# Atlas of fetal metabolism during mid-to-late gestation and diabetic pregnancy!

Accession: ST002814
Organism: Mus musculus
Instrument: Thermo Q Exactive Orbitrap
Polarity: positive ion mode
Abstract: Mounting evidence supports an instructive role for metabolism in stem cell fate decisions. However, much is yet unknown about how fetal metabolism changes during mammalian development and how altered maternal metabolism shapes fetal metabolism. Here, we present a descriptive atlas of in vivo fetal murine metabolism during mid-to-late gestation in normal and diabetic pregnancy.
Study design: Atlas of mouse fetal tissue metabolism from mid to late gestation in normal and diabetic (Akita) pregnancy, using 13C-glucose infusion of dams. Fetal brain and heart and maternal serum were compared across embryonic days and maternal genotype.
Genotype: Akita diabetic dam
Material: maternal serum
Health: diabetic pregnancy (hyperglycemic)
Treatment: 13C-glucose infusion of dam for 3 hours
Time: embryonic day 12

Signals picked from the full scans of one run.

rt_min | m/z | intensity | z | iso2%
0.24 | 220.1320 | 5.2e3 | - | -
0.30 | 118.0725 | 5.4e3 | - | -
0.30 | 182.1647 | 4.1e3 | - | -
0.52 | 257.2210 | 4.3e3 | - | -
0.52 | 236.0804 | 4.1e3 | - | -
0.52 | 405.2211 | 4.0e3 | - | -
0.59 | 212.1735 | 2.6e4 | - | -
0.64 | 212.1148 | 1.4e4 | - | -
0.64 | 238.1541 | 6.1e3 | - | -
0.64 | 89.0712 | 4.2e3 | - | -
0.64 | 136.1117 | 4.1e3 | - | -
0.70 | 157.1694 | 5.3e4 | 1 | -
0.70 | 239.1481 | 5.4e3 | - | -
0.70 | 331.1720 | 5.3e3 | - | -
0.70 | 139.0749 | 4.5e3 | - | -
0.70 | 104.0740 | 3.8e3 | - | -
0.81 | 212.0776 | 1.1e4 | - | -
0.81 | 262.1228 | 6.2e3 | - | -
0.81 | 218.1016 | 5.2e3 | - | -
0.81 | 175.1072 | 4.3e3 | - | -
0.81 | 209.1529 | 3.9e3 | - | -
0.87 | 299.2567 | 4.3e3 | - | -
0.87 | 452.3923 | 4.0e3 | - | -
0.92 | 212.0561 | 2.9e4 | - | -
0.92 | 234.1159 | 5.4e3 | - | -
0.98 | 212.0603 | 5.9e4 | - | -
0.98 | 204.0859 | 4.3e3 | - | -
0.98 | 338.8825 | 4.2e3 | - | -
1.04 | 405.1976 | 1.1e4 | - | -
1.04 | 104.0989 | 8.2e3 | - | -
1.04 | 104.0592 | 7.8e3 | - | -
1.04 | 335.1563 | 5.8e3 | - | -
1.04 | 211.0665 | 5.3e3 | - | -
1.04 | 213.1841 | 5.2e3 | - | -
1.04 | 174.1483 | 4.8e3 | - | -
1.04 | 166.0494 | 4.8e3 | - | -
1.04 | 184.9654 | 4.6e3 | - | -
1.04 | 382.0388 | 4.6e3 | - | -
1.04 | 134.0808 | 4.4e3 | - | -
1.04 | 224.0906 | 4.0e3 | - | -
1.09 | 171.1200 | 6.8e3 | - | -
1.09 | 422.1823 | 5.7e3 | - | -
1.09 | 186.1062 | 5.5e3 | - | -
1.09 | 234.0377 | 5.5e3 | - | -
1.09 | 627.1131 | 5.2e3 | - | -
1.09 | 201.1844 | 4.9e3 | - | -
1.09 | 538.0102 | 4.4e3 | - | -
1.09 | 313.9819 | 4.4e3 | - | -
1.15 | 243.1367 | 6.9e3 | - | -
1.15 | 104.0428 | 6.3e3 | - | -
1.21 | 212.1289 | 5.7e4 | 1 | -
1.21 | 91.0544 | 6.0e3 | - | -
1.21 | 262.9424 | 5.2e3 | - | -
1.21 | 234.1709 | 4.5e3 | - | -
1.21 | 236.0805 | 4.1e3 | - | -
1.27 | 315.1570 | 9.2e4 | - | -
1.27 | 212.1363 | 1.8e4 | - | -
1.27 | 212.1169 | 1.3e4 | - | -
1.27 | 202.0678 | 1.2e4 | - | -
1.27 | 147.0799 | 6.0e3 | - | -
1.27 | 182.1169 | 5.3e3 | - | -
1.47 | 434.0312 | 4.1e5 | - | -
1.52 | 89.7291 | 4.2e5 | - | -
1.52 | 87.3990 | 3.4e5 | - | -
1.52 | 517.3520 | 3.1e5 | - | -
1.56 | 299.3605 | 4.2e5 | - | -
1.56 | 312.3247 | 4.0e5 | - | -
1.56 | 804.5503 | 3.9e5 | - | -
1.56 | 78.7201 | 3.2e5 | - | -
1.56 | 87.0625 | 2.7e5 | - | -
1.61 | 296.2938 | 3.9e5 | - | -
1.61 | 584.3788 | 2.8e5 | - | -
1.61 | 299.2476 | 2.8e5 | - | -
1.65 | 432.2366 | 4.1e5 | - | -
1.65 | 837.6083 | 4.0e5 | - | -
1.65 | 70.8197 | 3.8e5 | - | -
1.65 | 609.5185 | 3.1e5 | - | -
1.70 | 105.0688 | 4.2e5 | - | -
1.70 | 261.2203 | 4.1e5 | - | -
1.70 | 128.1066 | 3.6e5 | - | -
1.70 | 561.1808 | 3.5e5 | - | -
1.74 | 196.1690 | 3.6e5 | - | -
1.74 | 579.5440 | 3.6e5 | - | -
1.74 | 280.3281 | 2.8e5 | - | -
1.79 | 608.3832 | 3.8e5 | - | -
1.79 | 246.1689 | 2.7e5 | - | -
1.79 | 111.0803 | 2.4e5 | - | -
1.83 | 200.1638 | 3.9e5 | - | -
1.83 | 123.0801 | 3.6e5 | - | -
1.83 | 115.0752 | 3.4e5 | - | -
1.83 | 278.1588 | 3.3e5 | - | -
1.83 | 105.0699 | 3.2e5 | - | -
1.83 | 272.2574 | 2.8e5 | - | -
1.83 | 149.1319 | 2.2e5 | - | -
1.88 | 324.2004 | 4.1e5 | - | -
1.88 | 264.2081 | 4.0e5 | - | -
1.88 | 426.3562 | 3.9e5 | - | -
1.88 | 210.1481 | 3.4e5 | - | -
1.88 | 408.3090 | 3.2e5 | - | -
1.88 | 266.1586 | 2.8e5 | - | -
1.93 | 417.1524 | 3.9e5 | - | -
1.93 | 245.1852 | 3.2e5 | - | -
1.97 | 450.1739 | 4.2e5 | - | -
1.97 | 186.1118 | 3.2e5 | - | -
1.97 | 230.1386 | 2.9e5 | - | -
1.97 | 396.3091 | 2.8e5 | - | -
1.97 | 251.1794 | 2.7e5 | - | -
1.97 | 228.1587 | 2.6e5 | - | -
1.97 | 286.1633 | 2.6e5 | - | -
1.97 | 227.1268 | 1.9e5 | - | -
1.97 | 149.0229 | 1.4e5 | - | -
2.02 | 202.1431 | 4.0e5 | - | -
2.02 | 304.1739 | 4.0e5 | - | -
2.02 | 198.1482 | 3.5e5 | - | -
2.02 | 218.1550 | 3.4e5 | - | -
2.02 | 288.1793 | 3.3e5 | - | -
2.02 | 564.4106 | 2.8e5 | - | -
2.02 | 204.1224 | 2.5e5 | - | -
2.02 | 314.1796 | 2.2e5 | - | -
2.02 | 176.1274 | 2.0e5 | - | -
2.07 | 200.1447 | 4.3e5 | - | -
2.07 | 901.4442 | 3.3e5 | - | -
2.07 | 564.7050 | 2.2e5 | - | -
2.11 | 194.1169 | 1.2e5 | - | -
2.16 | 585.5304 | 2.5e5 | - | -
2.16 | 146.1170 | 2.0e5 | - | -
2.16 | 316.1743 | 1.7e5 | - | -
2.21 | 282.3118 | 2.9e5 | - | -
2.21 | 283.1518 | 2.3e5 | - | -
2.21 | 874.7813 | 2.3e5 | - | -
2.21 | 280.1353 | 2.3e5 | - | -
2.21 | 383.3254 | 1.6e5 | - | -
2.21 | 248.1482 | 9.3e4 | - | -
2.26 | 222.0518 | 2.8e5 | - | -
2.26 | 131.1175 | 2.3e5 | - | -
2.26 | 162.1119 | 1.3e5 | - | -
2.26 | 183.1123 | 1.1e5 | - | -
2.26 | 270.1537 | 1.0e5 | - | -
2.26 | 200.1275 | 8.3e4 | - | -
2.26 | 144.1014 | 8.3e4 | - | -
2.31 | 192.1500 | 1.9e5 | - | -
2.31 | 171.1201 | 1.6e5 | - | -
2.31 | 173.1280 | 1.6e5 | - | -
2.31 | 876.7943 | 1.5e5 | - | -
2.31 | 461.3354 | 1.2e5 | - | -
2.31 | 400.2426 | 9.2e4 | - | -
2.31 | 172.1520 | 6.9e4 | - | -
2.36 | 342.3099 | 3.5e5 | 1 | -
2.36 | 872.7668 | 1.8e5 | - | -
2.36 | 156.1015 | 1.6e5 | - | -
2.36 | 192.1515 | 1.4e5 | - | -
2.36 | 367.3307 | 1.0e5 | - | -
2.36 | 293.0889 | 7.2e4 | - | -
2.36 | 690.6148 | 6.9e4 | - | -
2.36 | 391.2829 | 6.2e4 | - | -
2.41 | 313.3199 | 3.8e5 | - | -
2.41 | 203.1384 | 2.5e5 | - | -
2.41 | 100.0758 | 2.4e5 | - | -
2.41 | 202.0526 | 2.1e5 | - | -
2.41 | 291.1904 | 1.8e5 | - | -
2.41 | 202.1066 | 1.6e5 | - | -
2.41 | 86.0604 | 1.5e5 | - | -
2.41 | 210.1095 | 9.9e4 | - | -
2.41 | 439.3515 | 7.8e4 | - | -
2.41 | 246.1327 | 6.6e4 | - | -
2.41 | 125.0959 | 6.2e4 | - | -
2.46 | 190.0492 | 3.8e5 | - | -
2.46 | 218.1743 | 3.5e5 | - | -
2.46 | 162.0578 | 3.2e5 | - | -
2.46 | 175.1154 | 8.0e4 | - | -
2.46 | 257.1485 | 6.7e4 | - | -
2.46 | 214.1067 | 5.3e4 | - | -
2.51 | 287.1225 | 1.8e5 | - | -
2.51 | 127.0500 | 9.9e4 | - | -
2.51 | 273.1072 | 7.5e4 | - | -
2.51 | 228.1223 | 7.0e4 | - | -
2.51 | 269.0890 | 5.0e4 | - | -
2.56 | 160.0963 | 2.8e5 | - | -
2.56 | 150.0579 | 2.5e5 | - | -
2.56 | 175.0473 | 7.9e4 | - | -
2.56 | 124.0966 | 6.1e4 | - | -
2.56 | 429.3129 | 4.9e4 | - | -
2.61 | 282.4000 | 3.6e5 | - | -
2.61 | 154.0493 | 2.1e5 | - | -
2.61 | 123.0191 | 1.9e5 | - | -
2.61 | 123.0403 | 1.5e5 | - | -
2.61 | 123.0707 | 1.4e5 | - | -
2.61 | 130.0860 | 1.4e5 | - | -
2.61 | 136.0389 | 1.3e5 | - | -
2.61 | 124.0522 | 1.3e5 | - | -
2.61 | 132.1016 | 8.9e4 | - | -
2.61 | 402.3098 | 7.0e4 | - | -
2.61 | 150.0380 | 4.8e4 | - | -
2.61 | 656.3352 | 4.7e4 | - | -
2.66 | 280.3162 | 1.0e5 | - | -
2.66 | 304.2987 | 9.6e4 | - | -
2.66 | 123.0632 | 6.4e4 | - | -
2.66 | 442.2879 | 5.3e4 | - | -
2.66 | 832.5801 | 5.1e4 | - | -
2.66 | 330.1689 | 4.6e4 | - | -
